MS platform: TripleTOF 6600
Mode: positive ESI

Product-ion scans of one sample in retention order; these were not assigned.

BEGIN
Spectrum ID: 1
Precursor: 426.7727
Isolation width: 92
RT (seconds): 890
- 383.219;46
- 385.209;46
- 385.228;56
- 387.247;54
- 392.308;100
- 393.293;87
- 399.346;43
- 401.227;70
- 403.228;48
- 419.238;84
- 421.320;41
- 422.322;36
- 425.214;51
- 430.886;52
- 436.347;40
- 445.121;43
- 454.408;51
- 466.303;46
END

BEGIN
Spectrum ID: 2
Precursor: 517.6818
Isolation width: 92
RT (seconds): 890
- 220.933;52
- 281.046;67
- 288.916;100
- 385.816;66
- 414.866;48
- 428.806;55
- 444.770;47
- 463.743;61
- 481.217;62
- 482.205;56
- 482.796;49
- 482.864;62
- 503.118;47
- 519.174;51
- 524.292;48
- 543.107;80
- 559.295;53
- 563.370;48
END

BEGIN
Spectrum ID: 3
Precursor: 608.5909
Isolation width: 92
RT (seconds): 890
- 288.918;48
- 350.887;58
- 355.065;100
- 406.839;46
- 418.878;66
- 451.792;55
- 477.745;65
- 490.826;43
- 492.661;43
- 533.779;52
- 563.034;54
- 596.281;49
- 603.313;71
- 605.286;60
- 607.258;58
- 616.138;48
- 617.139;48
- 647.349;72
END

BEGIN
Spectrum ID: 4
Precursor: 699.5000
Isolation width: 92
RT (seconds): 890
- 408.877;8
- 476.848;8
- 512.732;8
- 557.693;10
- 566.699;9
- 580.646;7
- 582.709;9
- 603.777;13
- 612.654;7
- 634.715;7
- 644.033;9
- 650.148;7
- 651.657;10
- 679.456;100
- 680.458;32
- 681.452;20
- 690.651;8
- 691.356;8
END

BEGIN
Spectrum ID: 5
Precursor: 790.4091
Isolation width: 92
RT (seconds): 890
- 288.923;100
- 418.877;75
- 538.576;68
- 603.729;72
- 608.764;73
- 618.676;77
- 640.645;82
- 647.735;82
- 652.603;94
- 654.630;71
- 657.621;91
- 669.567;69
- 680.660;69
- 693.537;77
- 705.131;70
- 707.597;78
- 721.590;87
- 768.302;73
END

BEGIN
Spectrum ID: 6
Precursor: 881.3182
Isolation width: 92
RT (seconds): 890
- 288.923;96
- 596.695;92
- 646.628;84
- 672.565;89
- 692.657;83
- 707.623;92
- 721.628;84
- 728.670;85
- 738.716;77
- 744.629;77
- 750.794;77
- 752.602;77
- 764.505;78
- 800.671;93
- 805.876;89
- 823.517;81
- 830.995;72
- 922.039;100
END

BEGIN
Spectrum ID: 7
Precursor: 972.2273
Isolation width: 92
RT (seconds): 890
- 288.920;89
- 674.731;63
- 698.464;71
- 708.559;64
- 710.575;64
- 735.662;73
- 736.595;65
- 764.616;100
- 790.629;60
- 795.577;98
- 802.660;91
- 810.499;69
- 811.586;84
- 823.545;69
- 843.550;70
- 875.462;79
- 894.676;80
- 930.828;74
END

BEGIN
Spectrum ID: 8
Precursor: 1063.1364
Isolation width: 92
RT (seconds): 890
- 649.718;71
- 660.760;77
- 709.722;62
- 769.529;58
- 814.716;69
- 820.621;66
- 831.510;60
- 843.668;61
- 869.486;92
- 889.601;62
- 890.413;69
- 900.482;66
- 907.877;63
- 948.829;100
- 961.503;86
- 985.889;66
- 1029.389;60
- 1074.472;80
END

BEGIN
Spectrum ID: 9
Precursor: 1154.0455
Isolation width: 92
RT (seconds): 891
- 719.732;71
- 737.704;64
- 772.578;66
- 824.478;61
- 856.454;62
- 856.762;62
- 880.689;70
- 893.752;71
- 904.564;83
- 921.502;100
- 941.465;65
- 984.391;58
- 1017.421;67
- 1017.520;67
- 1051.498;60
- 1070.565;78
- 1082.564;65
- 1098.457;61
END

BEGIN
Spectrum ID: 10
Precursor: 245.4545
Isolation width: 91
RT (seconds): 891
- 149.020;31
- 181.022;16
- 182.959;37
- 205.083;18
- 207.029;20
- 213.183;12
- 214.913;19
- 217.104;21
- 223.061;59
- 223.985;31
- 227.198;18
- 239.087;19
- 269.955;100
- 271.953;81
- 273.952;20
- 279.156;30
- 281.048;26
- 281.242;13
END

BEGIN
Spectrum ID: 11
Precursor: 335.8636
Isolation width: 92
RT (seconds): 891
- 281.048;100
- 282.048;24
- 283.043;17
- 297.078;71
- 297.239;16
- 298.079;22
- 298.344;38
- 299.069;25
- 301.139;49
- 319.221;47
- 321.236;24
- 329.247;19
- 335.215;16
- 337.070;19
- 337.231;37
- 351.208;15
- 356.287;16
- 369.237;13
END

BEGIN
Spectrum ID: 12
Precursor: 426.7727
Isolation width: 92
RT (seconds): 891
- 341.019;60
- 387.252;42
- 392.311;52
- 393.296;84
- 395.362;91
- 399.196;54
- 399.340;51
- 401.232;98
- 403.235;50
- 413.258;53
- 419.239;100
- 421.325;56
- 422.327;69
- 430.882;57
- 432.885;51
- 436.339;58
- 445.116;45
- 454.408;55
END
